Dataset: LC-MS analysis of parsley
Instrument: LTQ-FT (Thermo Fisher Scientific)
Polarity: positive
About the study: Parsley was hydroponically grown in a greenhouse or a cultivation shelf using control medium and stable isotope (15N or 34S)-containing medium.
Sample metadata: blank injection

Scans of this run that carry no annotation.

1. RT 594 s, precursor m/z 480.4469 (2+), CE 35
strong [over 40%]: 421.0144, 463.0821, 442.7159, 438.7439, 335.1406, 434.2543, 384.8690, 379.9773
medium [10 to 40%]: 268.2901, 470.4431

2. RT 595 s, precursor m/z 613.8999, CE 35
strong [over 40%]: 283.0976, 559.8307, 356.2745
medium [10 to 40%]: 579.3555, 584.3622

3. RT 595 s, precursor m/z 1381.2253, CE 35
strong [over 40%]: 1334.8271

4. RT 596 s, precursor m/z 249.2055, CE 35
strong [over 40%]: 172.9317
medium [10 to 40%]: 114.8782, 116.9632
weak [up to 10%]: 231.0685, 174.8788, 100.9355

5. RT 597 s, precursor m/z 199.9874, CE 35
strong [over 40%]: 158.8415
weak [up to 10%]: 183.0921, 182.0053

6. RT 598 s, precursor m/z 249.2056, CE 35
strong [over 40%]: 172.9589
medium [10 to 40%]: 114.9170, 116.8658, 231.0875
weak [up to 10%]: 100.8857, 175.1200, 203.0826, 191.0409

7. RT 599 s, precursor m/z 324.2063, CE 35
strong [over 40%]: 268.1731
weak [up to 10%]: 212.1554, 279.0876

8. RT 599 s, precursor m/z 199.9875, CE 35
strong [over 40%]: 158.9343
weak [up to 10%]: 182.1690

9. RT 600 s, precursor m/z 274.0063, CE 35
strong [over 40%]: 232.7990, 256.1023
medium [10 to 40%]: 163.1291, 149.0628, 255.2059, 120.9731, 157.0131, 201.1421, 245.7526, 144.9273

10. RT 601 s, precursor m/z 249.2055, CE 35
strong [over 40%]: 172.9621
medium [10 to 40%]: 114.9270, 116.8857, 231.0374
weak [up to 10%]: 174.9725, 100.8602, 203.0629

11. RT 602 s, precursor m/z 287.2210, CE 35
strong [over 40%]: 269.0396, 174.9251, 245.9376, 224.9341, 199.0797
medium [10 to 40%]: 161.0805, 270.2219, 241.0987, 271.0033, 111.0159

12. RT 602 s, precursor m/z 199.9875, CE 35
strong [over 40%]: 158.8551
weak [up to 10%]: 183.0780, 182.1397, 111.0091
